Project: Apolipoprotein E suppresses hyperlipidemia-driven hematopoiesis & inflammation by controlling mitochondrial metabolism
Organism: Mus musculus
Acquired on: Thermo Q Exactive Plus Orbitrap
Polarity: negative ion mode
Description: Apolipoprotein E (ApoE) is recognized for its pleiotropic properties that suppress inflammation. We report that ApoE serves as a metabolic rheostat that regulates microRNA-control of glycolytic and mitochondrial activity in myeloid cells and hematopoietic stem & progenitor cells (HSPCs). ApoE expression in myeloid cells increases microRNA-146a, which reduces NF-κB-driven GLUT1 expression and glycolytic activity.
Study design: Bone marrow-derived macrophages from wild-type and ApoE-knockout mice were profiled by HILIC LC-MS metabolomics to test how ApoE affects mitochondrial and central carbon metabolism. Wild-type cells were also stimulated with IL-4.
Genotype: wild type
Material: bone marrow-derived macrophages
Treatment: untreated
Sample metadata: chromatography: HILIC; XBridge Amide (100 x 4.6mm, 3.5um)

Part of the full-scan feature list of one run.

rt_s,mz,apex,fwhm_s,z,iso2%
249,171.886,1.2e5,22,-,-
251,214.880,3.1e5,20,-,-
251,210.062,2.6e5,34,-,-
251,92.026,1.3e5,35,-,-
251,122.025,1.1e5,37,-,-
251,180.088,1.0e5,24,-,-
251,161.964,1.0e5,10,-,-
253,225.927,1.2e6,30,-,-
253,243.887,4.9e5,29,-,-
253,243.911,4.1e5,30,-,-
253,91.030,3.2e5,24,-,-
253,219.978,2.5e5,27,-,-
253,222.953,2.0e5,15,-,-
253,124.041,1.7e5,180,-,-
253,244.909,1.7e5,13,-,-
253,121.039,1.1e5,20,-,-
254,249.892,1.1e6,30,-,-
254,241.899,1.0e6,25,-,-
254,212.944,3.5e5,22,-,-
254,209.635,3.2e5,12,-,-
254,61.994,2.6e5,7,-,-
254,60.976,1.9e5,25,-,-
254,209.324,1.4e5,13,-,-
254,130.992,1.3e5,13,-,-
254,157.006,1.2e5,30,-,-
254,143.021,1.1e5,22,-,-
254,303.233,1.1e5,27,-,-
254,200.024,9.3e4,64,-,-
254,122.000,8.3e4,12,-,-
254,61.226,7.6e4,42,-,-
256,62.001,5.5e5,7,-,-
256,213.951,5.4e5,29,-,-
256,209.838,3.3e5,27,3,-
256,304.104,1.5e5,56,-,-
256,222.874,1.5e5,39,-,-
256,82.030,1.1e5,24,-,-
256,619.779,8.8e4,12,-,-
258,61.976,7.2e5,7,-,-
258,61.971,5.9e5,24,-,-
258,62.089,3.0e5,37,-,-
